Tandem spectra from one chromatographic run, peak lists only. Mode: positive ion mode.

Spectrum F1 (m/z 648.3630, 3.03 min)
#1 648.361,100
#2 337.103,54
#3 645.353,8
#4 144.075,7
#5 645.883,6
#6 646.369,5
#7 338.105,4
#8 254.156,3
#9 177.101,3
#10 637.874,3
#11 393.115,2
#12 89.055,2
#13 232.127,2
#14 391.195,2
#15 393.201,2
#16 401.113,2
#17 87.037,2
#18 379.211,2
#19 277.104,2
#20 337.049,2
#21 287.137,2
#22 331.151,2
#23 449.948,2
#24 233.086,2
#25 188.099,2
#26 133.085,2
#27 391.167,2
#28 532.713,2
#29 380.220,2
#30 626.253,2
#31 166.083,2
#32 229.132,2
#33 499.306,2
#34 559.291,2
#35 580.805,2
#36 349.204,2

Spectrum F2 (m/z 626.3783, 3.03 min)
#1 623.032,100
#2 624.033,28
#3 541.005,8
#4 133.083,7
#5 622.027,7
#6 199.125,7
#7 623.338,5
#8 177.107,5
#9 221.138,4
#10 134.083,3
#11 124.078,3
#12 559.022,3
#13 89.055,2
#14 155.095,2
#15 478.994,2
#16 87.039,2

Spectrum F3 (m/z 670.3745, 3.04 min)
#1 670.374,100
#2 667.361,9
#3 668.396,5
#4 667.887,5
#5 99.041,4
#6 210.115,4
#7 337.093,4
#8 353.196,4
#9 659.881,3
#10 144.075,3
#11 668.351,3
#12 247.137,3
#13 565.739,3
#14 133.074,3
#15 232.125,3
#16 281.167,3
#17 366.194,2
#18 371.228,2
#19 469.274,2
#20 502.062,2
#21 366.143,2
#22 123.075,2
#23 189.086,2
#24 472.238,2
#25 307.168,2
#26 372.105,2
#27 211.118,2
#28 240.134,2
#29 286.084,2
#30 325.207,2
#31 397.130,2
#32 668.289,2
#33 469.090,2
#34 547.102,2
#35 611.280,2
#36 143.095,2

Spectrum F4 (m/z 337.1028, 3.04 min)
#1 337.105,100
#2 335.184,10
#3 313.035,2
#4 309.958,1
#5 193.117,1
#6 275.093,1
#7 335.116,1
#8 163.026,1
#9 192.092,1
#10 273.151,1
#11 234.195,1
#12 306.178,1
#13 93.064,1
#14 247.133,1
#15 317.214,1
#16 81.064,1
#17 293.250,1
#18 313.068,1
#19 127.037,1
#20 145.085,1
#21 163.073,1
#22 165.040,1
#23 238.049,1
#24 249.050,1
#25 275.055,1
#26 285.076,1
#27 169.041,1
#28 172.054,1
#29 276.153,1
#30 317.181,1
#31 161.096,1
#32 288.828,1
#33 142.055,1
#34 171.106,1
#35 334.206,1
#36 245.094,1

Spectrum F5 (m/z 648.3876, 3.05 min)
#1 337.104,100
#2 338.107,18
#3 133.083,14
#4 177.108,12
#5 155.096,6
#6 335.184,5
#7 305.181,4
#8 347.178,4
#9 243.150,4
#10 89.054,4
#11 351.217,4
#12 105.068,3
#13 342.117,3
#14 441.272,3
#15 355.161,3
#16 325.183,3
#17 385.189,3
#18 403.235,3
#19 436.233,3
#20 166.081,3
#21 333.154,3
#22 336.177,3
#23 339.133,3
#24 635.231,3
#25 206.128,3
#26 348.091,3
#27 393.240,3
#28 265.167,3
#29 375.745,3
#30 485.233,3
#31 219.122,3
#32 276.106,3
#33 309.171,3
#34 348.147,3
#35 191.058,2
#36 220.127,2

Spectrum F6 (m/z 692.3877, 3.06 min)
#1 692.387,100
#2 689.898,18
#3 689.935,14
#4 690.406,12
#5 689.376,11
#6 144.076,8
#7 133.086,7
#8 188.100,7
#9 165.087,7
#10 426.253,7
#11 377.192,6
#12 365.138,6
#13 681.389,6
#14 329.111,6
#15 351.221,5
#16 609.048,5
#17 107.077,5
#18 133.062,5
#19 335.199,5
#20 529.084,5
#21 121.093,5
#22 681.355,5
#23 379.688,5
#24 599.523,5
#25 681.913,5
#26 397.120,5
#27 504.912,5
#28 353.103,5
#29 166.084,4
#30 282.170,4
#31 517.747,4
#32 639.065,4
#33 650.882,4
#34 387.225,4
#35 499.266,4
#36 167.089,4

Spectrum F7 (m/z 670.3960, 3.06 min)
#1 133.083,100
#2 177.091,94
#3 89.053,76
#4 163.077,75
#5 166.090,75
#6 667.366,71
#7 593.343,56
#8 667.898,55
#9 258.039,52
#10 301.064,52
#11 309.168,52
#12 509.142,49
#13 488.680,47
#14 495.428,47
#15 117.084,46
#16 143.103,46
#17 194.116,46
#18 367.217,45
#19 432.925,43
#20 225.118,41
#21 294.701,41
#22 366.070,41
#23 599.092,41
#24 155.111,40
#25 350.110,40
#26 506.569,40
#27 544.288,40
#28 155.090,39
#29 175.106,39
#30 362.200,39
#31 102.061,38
#32 221.130,38
#33 668.347,37
#34 144.075,36
#35 178.090,36
#36 318.163,36

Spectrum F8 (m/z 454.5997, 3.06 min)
#1 452.262,100
#2 177.107,98
#3 133.084,90
#4 102.061,74
#5 249.148,72
#6 233.079,64
#7 452.900,64
#8 452.238,61
#9 89.057,55
#10 435.273,53
#11 265.167,42
#12 199.124,41
#13 252.092,41
#14 164.091,38
#15 251.126,36
#16 169.102,35
#17 197.096,35
#18 231.099,35
#19 340.148,35
#20 398.117,35
#21 174.072,34
#22 210.119,34
#23 337.149,33
#24 372.106,33
#25 451.251,33
#26 283.178,32
#27 157.101,31
#28 334.119,31
#29 443.064,31
#30 213.108,30
#31 408.025,30
#32 221.139,29
#33 267.120,29
#34 361.103,29
#35 205.156,28
#36 217.047,28

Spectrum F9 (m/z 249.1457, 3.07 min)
#1 249.145,100
#2 129.046,3
#3 131.081,3
#4 162.046,2
#5 127.037,2
#6 146.092,2
#7 163.067,2
#8 166.039,2
#9 184.071,2
#10 232.137,2
#11 245.101,2
#12 191.099,2
#13 203.071,2
#14 213.092,2
#15 202.113,2
#16 229.162,2
#17 247.179,2
#18 222.076,2
#19 229.087,2
#20 160.988,2
#21 201.039,2
#22 240.098,2
#23 241.129,2
#24 145.101,1
#25 233.157,1
#26 222.146,1
#27 233.116,1
#28 246.977,1

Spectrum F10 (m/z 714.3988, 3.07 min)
#1 714.396,100
#2 711.393,11
#3 365.141,11
#4 371.212,10
#5 198.104,10
#6 367.228,10
#7 369.209,10
#8 193.118,9
#9 133.095,9
#10 171.117,9
#11 621.373,9
#12 297.155,9
#13 207.116,8
#14 710.902,8
#15 325.197,8
#16 80.047,8
#17 271.160,7
#18 177.113,7
#19 245.138,7
#20 463.235,7
#21 712.395,7
#22 181.100,7
#23 704.439,7
#24 711.911,7
#25 129.068,6
#26 181.063,6
#27 384.123,6
#28 405.245,6
#29 89.056,6
#30 144.073,6
#31 178.095,6
#32 190.068,6
#33 370.109,6
#34 93.065,6
#35 256.143,6
#36 370.234,6

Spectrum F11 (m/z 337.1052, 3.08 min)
#1 337.105,100
#2 335.182,4
#3 335.148,1
#4 85.061,1
#5 235.146,1
#6 253.103,1
#7 149.058,1
#8 279.109,1
#9 265.099,1
#10 194.105,1
#11 230.065,1
#12 204.089,1
#13 247.078,1
#14 303.111,1
#15 317.145,1
#16 300.174,1
#17 150.098,1
#18 237.119,1

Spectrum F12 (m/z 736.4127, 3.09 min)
#1 736.419,100
#2 353.211,24
#3 141.088,20
#4 197.116,18
#5 423.237,17
#6 221.116,16
#7 387.221,16
#8 409.157,14
#9 449.279,14
#10 129.067,14
#11 271.170,14
#12 349.198,14
#13 656.017,13
#14 123.070,13
#15 195.099,13
#16 482.169,13
#17 211.130,12
#18 181.111,12
#19 409.499,11
#20 629.215,11
#21 319.198,10
#22 397.244,10
#23 499.327,10
#24 649.470,10
#25 296.074,10
#26 337.875,10
#27 557.122,10
#28 710.031,10
#29 580.673,10
#30 587.636,10
#31 204.106,9
#32 219.101,9
#33 351.209,9
#34 360.227,9
#35 407.210,9
#36 452.150,9

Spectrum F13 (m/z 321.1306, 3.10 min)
#1 321.132,100
#2 319.113,17
#3 105.026,13
#4 155.104,12
#5 247.081,12
#6 262.123,12
#7 206.987,11
#8 319.091,11
#9 246.066,9
#10 300.176,9
#11 242.078,9
#12 95.083,9
#13 154.975,9
#14 305.179,9
#15 170.080,8
#16 253.031,8
#17 319.187,8
#18 188.089,8
#19 259.005,8
#20 265.098,8
#21 319.152,8
#22 183.094,7
#23 201.125,7
#24 220.105,7
#25 149.093,7
#26 201.096,7
#27 237.107,7
#28 243.136,7
#29 227.944,7
#30 254.070,7
#31 295.041,6
#32 292.083,6
#33 303.182,6
#34 111.112,6
#35 208.052,6
#36 274.115,6

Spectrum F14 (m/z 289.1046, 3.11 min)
#1 289.104,100
#2 231.059,31
#3 232.067,11
#4 273.119,8
#5 131.084,8
#6 161.061,7
#7 153.058,6
#8 89.053,5
#9 149.006,5
#10 93.065,5
#11 287.101,5
#12 273.196,5
#13 148.072,5
#14 151.072,5
#15 265.025,4
#16 143.102,4
#17 269.142,4
#18 287.245,4
#19 190.103,4
#20 282.763,4
#21 283.027,4
#22 286.014,4
#23 198.080,4
#24 253.135,4
#25 175.068,3
#26 285.065,3

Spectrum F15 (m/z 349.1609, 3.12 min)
#1 349.163,100
#2 347.178,19
#3 265.118,12
#4 161.101,11
#5 141.088,10
#6 173.070,9
#7 311.154,8
#8 235.127,8
#9 244.085,8
#10 243.028,7
#11 259.031,7
#12 105.031,6
#13 133.092,6
#14 260.108,6
#15 271.080,6
#16 333.668,6
#17 210.081,6
#18 235.046,6
#19 330.751,6
#20 219.101,6
#21 293.118,6
#22 150.031,6
#23 206.091,6
#24 253.146,6
#25 267.049,6
#26 139.066,5
#27 217.126,5
#28 226.040,5
#29 261.988,5
#30 300.165,5
#31 332.145,5
#32 180.143,5
#33 249.110,5
#34 268.050,5
#35 305.172,5
#36 306.036,5

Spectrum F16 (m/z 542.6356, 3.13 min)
#1 337.107,100
#2 542.628,37
#3 168.101,31
#4 124.078,26
#5 133.080,22
#6 539.368,21
#7 249.155,21
#8 335.153,17
#9 230.069,16
#10 89.053,14
#11 307.000,14
#12 331.148,14
#13 484.492,14
#14 155.103,14
#15 230.108,14
#16 321.133,13
#17 320.088,12
#18 443.214,12
#19 295.074,12
#20 297.206,12
#21 359.208,12
#22 438.262,12
#23 188.101,11
#24 448.524,11
#25 540.773,11
#26 333.166,11
#27 383.027,11
#28 178.116,11
#29 463.251,11
#30 479.117,11
#31 321.053,10
#32 528.619,10
#33 540.613,10
#34 325.207,10
#35 533.638,10
#36 125.091,10

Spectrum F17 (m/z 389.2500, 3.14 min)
#1 389.251,100
#2 175.073,5
#3 387.265,4
#4 167.070,4
#5 229.850,4
#6 289.097,4
#7 369.131,4
#8 387.146,4
#9 191.116,3
#10 291.103,3
#11 276.204,3
#12 295.869,3
#13 306.688,3
#14 338.963,3
#15 354.155,3
#16 369.441,3
#17 252.077,3
#18 306.088,3
#19 155.112,3
#20 161.129,3
#21 373.211,3
#22 375.209,3
#23 199.072,3
#24 370.144,3
#25 131.043,2
#26 177.092,2
#27 249.090,2
#28 266.094,2
#29 333.203,2
#30 249.034,2
#31 277.092,2
#32 294.916,2
#33 105.029,2
#34 192.074,2
#35 215.143,2
#36 217.127,2

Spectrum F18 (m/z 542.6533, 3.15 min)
#1 337.105,100
#2 230.067,15
#3 263.083,14
#4 539.272,13
#5 540.634,13
#6 177.109,12
#7 233.079,11
#8 505.312,11
#9 324.016,11
#10 241.145,10
#11 321.125,10
#12 335.182,10
#13 469.051,10
#14 309.189,9
#15 166.027,9
#16 307.123,9
#17 188.100,9
#18 301.112,9
#19 356.651,9
#20 540.256,9
#21 335.211,8
#22 410.143,8
#23 124.075,8
#24 266.193,8
#25 313.146,8
#26 144.079,8
#27 173.092,8
#28 315.024,8
#29 329.165,8
#30 133.080,7
#31 319.145,7
#32 449.976,7
#33 463.003,7
#34 529.257,7
#35 352.123,7
#36 481.191,7

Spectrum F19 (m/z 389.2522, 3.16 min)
#1 389.251,100
#2 369.132,3
#3 233.082,3
#4 295.048,3
#5 180.086,3
#6 247.093,3
#7 107.036,2
#8 275.090,2
#9 275.141,2
#10 333.235,2
#11 353.198,2
#12 173.049,2
#13 229.100,2
#14 359.018,2
#15 127.071,2
#16 191.120,2
#17 127.108,2
#18 269.103,2
#19 312.069,2
#20 369.224,2
#21 154.939,2
#22 290.100,2
#23 343.109,2
#24 285.064,2
#25 387.233,2
#26 99.039,1
#27 151.068,1
#28 179.061,1
#29 333.171,1
#30 370.228,1
#31 387.175,1
#32 83.037,1
#33 222.006,1
#34 266.126,1
#35 289.148,1
#36 301.130,1

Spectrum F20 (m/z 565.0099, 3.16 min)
#1 337.105,100
#2 563.334,25
#3 338.108,24
#4 133.081,17
#5 249.144,15
#6 177.112,12
#7 337.198,12
#8 155.096,10
#9 353.197,10
#10 562.338,10
#11 561.973,9
#12 89.054,9
#13 281.175,9
#14 191.060,8
#15 489.294,8
#16 563.186,8
#17 355.163,8
#18 562.212,7
#19 340.142,7
#20 459.089,7
#21 255.126,7
#22 277.070,7
#23 516.609,7
#24 390.112,6
#25 117.085,6
#26 137.089,6
#27 207.138,6
#28 250.154,6
#29 279.822,6
#30 369.136,6
#31 435.184,6
#32 491.233,6
#33 547.306,6
#34 125.095,6
#35 340.105,6
#36 360.100,6

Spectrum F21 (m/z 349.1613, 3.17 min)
#1 349.162,100
#2 149.056,4
#3 347.176,4
#4 331.191,3
#5 347.102,3
#6 143.103,2
#7 223.065,2
#8 238.051,2
#9 161.062,1
#10 327.138,1
#11 189.105,1
#12 165.124,1
#13 303.081,1
#14 110.026,1
#15 187.102,1
#16 206.122,1
#17 223.114,1
#18 232.960,1
#19 165.086,1
#20 295.190,1
#21 293.205,1
#22 276.164,1
#23 277.129,1
#24 279.085,1
#25 80.942,1
#26 135.079,1
#27 267.048,1
#28 171.078,1
#29 221.033,1
#30 275.132,1
#31 305.171,1
#32 313.191,1
#33 121.099,1
#34 155.013,1
#35 207.086,1
#36 225.166,1

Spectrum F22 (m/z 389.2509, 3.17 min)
#1 389.252,100
#2 161.046,4
#3 235.096,4
#4 364.116,4
#5 387.176,4
#6 387.299,3
#7 181.090,3
#8 316.139,3
#9 387.204,3
#10 223.066,3
#11 333.171,3
#12 163.107,3
#13 331.104,3
#14 301.104,3
#15 330.183,3
#16 97.022,3
#17 183.101,3
#18 259.091,2
#19 261.098,2
#20 326.061,2
#21 309.050,2
#22 310.184,2
#23 341.139,2
#24 197.132,2
#25 274.114,2
#26 304.058,2
#27 149.063,2
#28 231.170,2
#29 281.167,2
#30 305.211,2
#31 331.209,2
#32 375.214,2
#33 376.136,2
#34 378.964,2
#35 387.103,2
#36 226.169,2

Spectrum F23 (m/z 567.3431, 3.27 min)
#1 337.105,100
#2 565.373,31
#3 565.305,19
#4 338.109,17
#5 251.163,11
#6 564.362,8
#7 89.056,8
#8 336.183,7
#9 155.099,7
#10 337.223,6
#11 337.167,6
#12 335.184,5
#13 481.231,5
#14 144.076,5
#15 251.125,5
#16 80.049,4
#17 209.160,4
#18 339.112,4
#19 565.226,4
#20 188.108,4
#21 217.099,4
#22 199.123,4
#23 225.151,4
#24 102.064,3
#25 173.077,3
#26 179.001,3
#27 235.796,3
#28 177.115,3
#29 221.135,3
#30 381.112,3
#31 201.060,3
#32 209.110,3
#33 295.020,3
#34 300.186,3
#35 365.127,3
#36 487.231,3

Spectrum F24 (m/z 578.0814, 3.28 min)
#1 365.134,100
#2 337.103,49
#3 133.080,22
#4 417.234,20
#5 576.320,18
#6 265.141,13
#7 575.293,12
#8 366.135,11
#9 351.124,11
#10 89.054,11
#11 146.089,9
#12 80.050,9
#13 461.075,9
#14 277.132,8
#15 148.988,8
#16 290.155,8
#17 183.121,7
#18 230.069,7
#19 195.103,7
#20 474.121,7
#21 221.136,7
#22 226.091,7
#23 233.016,7
#24 331.118,7
#25 353.114,7
#26 383.066,7
#27 486.735,7
#28 261.115,7
#29 283.026,7
#30 336.197,7
#31 374.067,7
#32 393.088,7
#33 479.280,7
#34 525.285,7
#35 267.153,6
#36 350.187,6

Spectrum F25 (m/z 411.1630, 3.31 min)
#1 411.166,100
#2 409.262,39
#3 351.144,23
#4 149.093,16
#5 257.051,11
#6 409.216,10
#7 251.159,10
#8 319.129,10
#9 252.162,9
#10 147.044,9
#11 267.136,9
#12 189.125,9
#13 248.103,9
#14 344.195,8
#15 259.169,8
#16 156.111,8
#17 247.096,8
#18 266.178,8
#19 299.108,7
#20 375.197,7
#21 268.135,7
#22 337.196,7
#23 357.108,7
#24 79.046,7
#25 123.035,7
#26 193.074,7
#27 211.109,7
#28 304.068,7
#29 317.204,7
#30 199.150,7
#31 297.155,7
#32 335.191,7
#33 344.132,7
#34 377.215,7
#35 147.090,6
#36 210.032,6

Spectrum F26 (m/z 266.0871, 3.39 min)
#1 105.029,100
#2 163.074,79
#3 253.012,45
#4 254.015,26
#5 249.152,22
#6 182.974,22
#7 155.104,19
#8 235.004,18
#9 212.984,15
#10 209.021,13
#11 141.087,13
#12 164.079,12
#13 183.070,12
#14 148.975,11
#15 196.951,11
#16 165.082,10
#17 231.132,10
#18 236.007,10
#19 185.063,10
#20 259.130,10
#21 81.034,9
#22 198.988,9
#23 237.030,9
#24 245.114,9
#25 164.979,8
#26 106.036,8
#27 137.058,8
#28 208.101,8
#29 247.170,8
#30 183.972,8
#31 207.028,8
#32 95.044,7
#33 181.084,7
#34 205.013,7
#35 213.046,7

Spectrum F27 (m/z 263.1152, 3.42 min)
#1 261.109,100
#2 263.114,24

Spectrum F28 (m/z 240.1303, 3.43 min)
#1 163.073,100
#2 105.029,22
#3 117.087,12
#4 164.076,9
#5 123.040,2

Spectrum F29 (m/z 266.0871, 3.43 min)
#1 253.015,100
#2 105.029,68
#3 235.006,21
#4 254.029,15
#5 117.085,14
#6 230.989,11
#7 200.982,10
#8 182.970,10
#9 163.073,9
#10 207.028,8
#11 164.076,7
#12 183.979,7
#13 250.996,7
#14 255.017,7
#15 180.977,6
#16 210.088,6
#17 106.036,5
#18 191.010,5
#19 119.077,5
#20 81.028,4
#21 104.955,4
#22 220.997,4
#23 241.025,4
#24 255.132,4
#25 212.978,4
#26 240.006,4
#27 129.123,4
#28 152.961,4
#29 231.134,4
#30 158.066,4
#31 194.975,4
#32 201.923,4
#33 257.982,4
#34 91.053,4
#35 90.942,3
#36 128.958,3

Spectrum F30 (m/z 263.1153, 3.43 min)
#1 261.109,100
#2 263.116,29

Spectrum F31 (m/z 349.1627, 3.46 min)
#1 349.161,100
#2 149.055,29
#3 347.184,24
#4 347.146,23
#5 305.167,11
#6 233.071,11
#7 267.122,11
#8 210.145,9
#9 318.172,9
#10 329.156,9
#11 228.061,9
#12 129.066,9
#13 239.134,9
#14 249.185,9
#15 269.016,9
#16 97.059,8
#17 163.071,8
#18 194.927,8
#19 234.067,8
#20 343.008,8
#21 231.100,7
#22 282.983,7
#23 287.121,7
#24 145.119,7
#25 183.100,7
#26 175.146,6
#27 215.078,6
#28 230.060,6
#29 111.052,6
#30 173.136,6
#31 181.047,6
#32 235.202,6
#33 327.157,6
#34 330.661,6
#35 233.119,6
#36 342.812,6

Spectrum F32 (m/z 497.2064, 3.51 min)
#1 261.110,100
#2 437.177,34
#3 259.094,21
#4 377.156,14
#5 262.111,11
#6 438.180,11
#7 495.216,7
#8 495.294,6
#9 317.135,6
#10 495.160,6
#11 285.071,5
#12 135.118,5
#13 485.667,4
#14 101.045,4
#15 223.046,4
#16 303.106,4
#17 260.098,4
#18 405.025,4
#19 385.226,4
#20 339.154,4
#21 494.336,4
#22 378.158,3
#23 297.104,3
#24 337.084,3
#25 494.238,3
#26 157.098,3
#27 341.104,3
#28 175.120,3
#29 189.113,3
#30 474.296,3
#31 319.198,3
#32 353.142,3
#33 245.132,3
#34 289.138,3
#35 318.136,3
#36 478.239,3

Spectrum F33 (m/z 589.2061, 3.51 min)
#1 337.106,100
#2 275.092,19
#3 338.109,12
#4 349.200,12
#5 586.045,10
#6 261.113,8
#7 229.127,7
#8 447.233,7
#9 587.257,6
#10 160.125,6
#11 195.082,6
#12 569.316,6
#13 504.133,5
#14 169.095,5
#15 243.167,5
#16 587.218,5
#17 261.184,5
#18 350.076,5
#19 457.459,5
#20 470.185,5
#21 264.089,5
#22 283.080,5
#23 366.147,5
#24 369.019,5
#25 213.112,5
#26 257.161,5
#27 446.192,5
#28 163.074,5
#29 220.066,5
#30 288.068,5
#31 355.169,5
#32 587.339,5
#33 279.107,4
#34 558.034,4
#35 522.201,4
#36 131.085,4

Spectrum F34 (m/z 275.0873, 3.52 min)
#1 275.090,100
#2 218.107,15
#3 207.093,15
#4 193.078,11
#5 250.927,11
#6 205.093,10
#7 273.174,10
#8 157.078,9
#9 149.132,8
#10 123.113,8
#11 225.011,7
#12 258.142,7
#13 233.093,6
#14 118.976,6
#15 175.106,6
#16 259.103,6
#17 135.119,6
#18 171.042,6
#19 209.158,6
#20 188.102,6
#21 246.139,6
#22 271.110,6
#23 199.147,5

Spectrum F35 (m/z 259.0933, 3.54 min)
#1 259.094,100
#2 259.016,1
#3 258.096,1

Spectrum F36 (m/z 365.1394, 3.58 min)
#1 365.137,100
#2 363.213,7
#3 272.071,3
#4 197.082,3
#5 323.086,3
#6 275.093,3
#7 331.181,3
#8 137.094,3
#9 149.129,2
#10 218.082,2
#11 257.115,2
#12 195.095,2
#13 85.097,2
#14 179.107,2
#15 215.977,2
#16 185.010,2
#17 221.023,2
#18 327.194,2
#19 127.070,2
#20 132.097,2
#21 149.053,2
#22 207.140,2
#23 307.145,2
#24 309.113,2
#25 265.120,2
#26 347.195,2
#27 131.031,2
#28 193.083,2
#29 295.076,2
#30 123.077,2
#31 163.112,2
#32 180.097,2
#33 89.057,2
#34 153.052,2
#35 357.170,1

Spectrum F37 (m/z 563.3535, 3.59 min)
#1 563.354,100
#2 561.332,57
#3 201.124,38
#4 337.107,29
#5 261.150,20
#6 560.337,16
#7 293.167,15
#8 95.044,14
#9 354.234,13
#10 560.258,13
#11 505.306,13
#12 401.226,12
#13 261.111,12
#14 233.076,11
#15 276.102,11
#16 298.180,10
#17 349.189,10
#18 351.178,10
#19 147.078,9
#20 490.270,9
#21 519.768,9
#22 109.096,9
#23 133.082,9
#24 229.153,8
#25 517.296,8
#26 122.063,8
#27 155.108,8
#28 177.126,8
#29 261.985,8
#30 334.101,8
#31 352.222,8
#32 357.204,8
#33 133.065,7
#34 156.087,7
#35 293.141,7
#36 333.193,7

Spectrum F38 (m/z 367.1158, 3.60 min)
#1 365.136,100
#2 367.120,42
#3 365.241,6
#4 222.059,4
#5 247.070,4
#6 164.076,4
#7 212.758,4
#8 275.202,4
#9 149.069,3
#10 321.088,3
#11 217.102,3
#12 348.130,3
#13 113.056,3
#14 159.089,3
#15 178.087,3
#16 125.020,3
#17 191.108,3
#18 237.054,2
#19 180.988,2
#20 332.151,2
#21 213.081,2
#22 241.190,2
#23 249.088,2
#24 289.176,2
#25 153.995,2
#26 270.185,2
#27 339.144,2
#28 351.284,2

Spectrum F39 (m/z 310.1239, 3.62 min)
#1 166.953,100
#2 116.012,33
#3 118.028,29
#4 310.126,25
#5 100.017,21
#6 254.063,21
#7 223.021,20
#8 275.199,15
#9 184.966,11
#10 293.212,9
#11 151.115,7
#12 167.956,7
#13 257.190,6
#14 308.179,6
#15 218.867,6
#16 279.088,5
#17 149.097,5
#18 111.075,5
#19 193.115,4
#20 159.117,4
#21 168.947,4
#22 197.129,4
#23 292.216,4
#24 162.102,3
#25 179.102,3
#26 117.013,3
#27 285.108,3
#28 191.102,3
#29 215.021,3
#30 262.091,3
#31 183.137,3
#32 257.100,3
#33 166.914,3
#34 178.127,3
#35 207.100,3
#36 207.132,3

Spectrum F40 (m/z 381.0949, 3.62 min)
#1 381.096,100
#2 233.077,46
#3 379.249,21
#4 360.157,15
#5 338.989,14
#6 112.079,12
#7 313.110,11
#8 379.166,11
#9 115.951,11
#10 135.114,11
#11 211.094,11
#12 379.134,10
#13 219.136,10
#14 359.010,10
#15 151.072,9
#16 201.162,9
#17 275.132,9
#18 89.056,9
#19 233.038,9
#20 329.169,9
#21 341.097,9
#22 155.084,9
#23 314.357,9
#24 361.242,9
#25 144.091,8
#26 148.116,8
#27 252.119,8
#28 282.021,8
#29 306.005,8
#30 363.176,8
#31 133.070,7
#32 153.086,7
#33 163.063,7
#34 163.147,7
#35 175.111,7
#36 198.124,7

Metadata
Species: Homo sapiens
Mass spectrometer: maXis
Sample: clinical group: healthy; material: skin
Project: DrugMetabolism
Tags: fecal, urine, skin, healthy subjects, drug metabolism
